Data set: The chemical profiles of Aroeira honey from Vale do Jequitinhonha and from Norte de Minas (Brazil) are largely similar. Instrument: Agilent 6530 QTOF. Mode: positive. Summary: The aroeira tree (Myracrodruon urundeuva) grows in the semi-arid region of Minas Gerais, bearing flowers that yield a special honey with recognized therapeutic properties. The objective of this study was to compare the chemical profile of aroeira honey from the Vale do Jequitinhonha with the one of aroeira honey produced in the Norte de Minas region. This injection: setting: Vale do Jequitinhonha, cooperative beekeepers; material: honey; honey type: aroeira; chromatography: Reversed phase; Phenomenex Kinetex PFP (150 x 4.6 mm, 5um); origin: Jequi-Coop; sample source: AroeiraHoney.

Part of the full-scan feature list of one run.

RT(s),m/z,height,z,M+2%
643,315.148,2.1e3,-,-
643,109.012,1.8e3,-,-
643,174.091,1.5e3,-,-
643,255.085,1.5e3,-,-
643,110.071,1.4e3,-,-
643,103.055,1.1e3,-,-
643,281.092,1.1e3,-,-
644,219.061,2.9e3,-,-
644,369.145,2.3e3,-,-
644,333.004,2.2e3,-,-
644,371.167,2.0e3,-,-
644,453.085,1.9e3,-,-
644,120.054,1.1e3,-,-
644,305.158,1.0e3,-,-
644,513.183,9.6e2,-,-
644,318.162,1.2e3,-,-
644,163.039,9.7e2,-,-
645,335.101,2.9e3,-,-
645,148.077,2.1e3,-,-
645,401.165,1.2e3,-,-
645,256.107,1.2e3,-,-
645,189.065,1.8e3,-,-
645,273.182,1.1e3,-,-
646,371.126,2.2e3,-,-
646,223.094,2.1e3,-,-
646,176.070,1.9e3,-,-
646,373.184,1.7e3,-,-
646,363.125,1.4e3,-,-
646,109.029,1.3e3,-,-
646,583.292,1.2e3,-,-
646,211.027,1.1e3,-,-
646,158.060,3.2e3,-,-
646,150.128,1.6e3,-,-
646,280.098,1.3e3,-,-
646,111.091,1.2e3,-,-
646,313.177,1.1e3,-,-
646,346.128,1.0e3,-,-
647,118.065,3.4e3,-,-
647,285.126,2.5e3,-,-
647,943.993,1.1e3,-,-
647,339.142,1.3e3,-,-
647,303.145,1.2e3,-,-
647,309.123,1.2e3,-,-
647,127.024,9.7e2,-,-
648,128.951,1.7e3,-,-
648,109.074,1.6e3,-,-
648,335.137,1.2e3,-,-
648,268.116,1.0e3,-,-
648,347.203,2.6e3,-,-
648,265.106,1.3e3,-,-
648,353.152,1.3e3,-,-
648,317.119,1.1e3,-,-
648,348.126,1.0e3,-,-
649,150.091,3.1e3,-,-
649,179.070,2.4e3,-,-
649,120.954,1.4e3,-,-
649,244.124,1.2e3,-,-
649,277.101,1.2e3,-,-
649,127.073,1.1e3,-,-
649,333.154,2.6e3,1,-
649,137.096,1.4e3,-,-
649,271.152,1.0e3,-,-
649,187.112,1.0e3,-,-
649,363.164,1.0e3,-,-
650,245.114,3.5e3,-,-
650,267.113,3.0e3,-,-
650,111.082,2.3e3,-,-
650,119.086,1.5e3,-,-
650,307.090,1.4e3,-,-
650,121.100,1.3e3,-,-
650,139.074,1.2e3,-,-
650,153.139,1.1e3,-,-
650,246.119,1.1e3,-,-
650,331.108,1.0e3,-,-
650,205.122,3.5e3,-,-
650,135.116,2.0e3,-,-
650,261.127,1.6e3,-,-
650,162.112,1.1e3,-,-
651,400.219,1.9e3,-,-
651,145.074,1.7e3,-,-
651,100.932,1.6e3,-,-
651,177.126,1.4e3,-,-
651,124.037,1.0e3,-,-
651,271.115,2.2e3,-,-
651,201.125,1.4e3,-,-
651,245.079,1.4e3,-,-
651,278.082,1.3e3,-,-
652,441.803,1.3e3,-,-
652,348.122,1.1e3,-,-
652,345.150,1.0e3,-,-
652,274.236,1.1e3,-,-
652,265.023,1.1e3,-,-
653,195.100,1.1e3,-,-
653,439.187,3.0e3,1,-
653,365.113,2.7e3,-,-
653,178.086,1.6e3,-,-
653,265.103,1.4e3,-,-
653,399.148,1.3e3,-,-
653,152.903,1.1e3,-,-
653,163.117,9.6e2,-,-
654,253.104,1.4e3,-,-
654,132.080,1.1e3,-,-
654,282.124,1.1e3,-,-
654,175.006,1.8e3,-,-
654,200.056,1.3e3,-,-
654,241.104,1.2e3,-,-
654,372.216,1.2e3,-,-
654,365.182,1.1e3,-,-
654,311.142,1.0e3,-,-
654,409.088,1.0e3,-,-
655,347.121,3.4e3,-,-
655,363.171,1.1e3,-,-
655,275.139,1.1e3,-,-
655,279.162,1.1e3,-,-
655,273.098,1.0e3,-,-
656,186.149,2.3e3,-,-
656,201.122,1.4e3,-,-
656,357.189,1.2e3,-,-
656,167.108,1.1e3,-,-
656,285.123,1.1e3,-,-
656,613.341,4.3e3,1,-
656,318.166,2.0e3,-,-
656,369.149,1.7e3,-,-
656,309.128,1.3e3,-,-
656,133.064,1.1e3,-,-
656,373.177,1.0e3,-,-
656,473.829,9.7e2,-,-
657,217.047,1.3e3,-,-
657,608.386,1.1e3,-,-
657,164.931,1.0e3,-,-
657,427.100,2.3e3,-,-
657,282.113,1.7e3,-,-
657,217.107,1.4e3,-,-
657,308.089,1.2e3,-,-
657,150.127,1.2e3,-,-
657,163.038,1.1e3,-,-
657,477.822,1.1e3,-,-
658,293.130,2.5e3,-,-
658,365.102,1.7e3,-,-
658,389.148,1.6e3,-,-
658,344.137,1.6e3,-,-
658,233.119,1.4e3,-,-
658,268.065,1.4e3,-,-
658,376.083,1.4e3,-,-
658,369.063,1.2e3,-,-
658,325.103,3.0e3,-,-
658,245.117,1.8e3,-,-
658,112.955,1.5e3,-,-
658,203.108,1.4e3,-,-
658,227.107,1.4e3,-,-
658,265.026,1.3e3,-,-
658,360.111,1.3e3,-,-
658,331.103,1.1e3,-,-
658,360.177,1.1e3,-,-
658,257.098,1.1e3,-,-
658,320.096,9.8e2,-,-
659,371.168,2.1e3,-,-
659,205.089,1.4e3,-,-
659,453.344,1.3e3,-,-
659,234.148,9.9e2,-,-
659,111.091,1.4e3,-,-
659,287.145,1.3e3,-,-
659,241.068,1.2e3,-,-
659,197.117,1.0e3,-,-
660,475.326,1.9e3,-,-
660,373.183,1.3e3,-,-
660,175.115,1.2e3,-,-
660,281.136,1.6e3,-,-
660,187.086,1.6e3,-,-
660,279.159,1.2e3,-,-
660,147.081,1.0e3,-,-
660,147.116,1.0e3,-,-
661,247.130,4.0e3,-,-
661,321.131,2.9e3,-,-
661,122.131,1.3e3,-,-
661,188.070,1.2e3,-,-
661,355.172,4.0e3,1,-
661,207.137,1.2e3,-,-
661,408.156,1.2e3,-,-
662,167.106,1.3e3,-,-
662,271.086,1.2e3,-,-
662,185.070,1.1e3,-,-
663,323.139,3.7e3,1,-
663,261.052,1.5e3,-,-
663,227.117,1.4e3,-,-
663,124.038,1.2e3,-,-
663,243.940,1.0e3,-,-
663,344.149,3.2e3,-,-
663,149.054,1.9e3,-,-
663,307.064,1.5e3,-,-
663,119.026,1.1e3,-,-
663,187.089,1.1e3,-,-
663,149.115,1.1e3,-,-
663,165.057,1.0e3,-,-
664,207.098,1.4e3,-,-
664,216.980,1.2e3,-,-
664,205.099,2.5e3,-,-
664,345.152,1.6e3,-,-
664,348.087,1.4e3,-,-
664,153.139,1.4e3,-,-
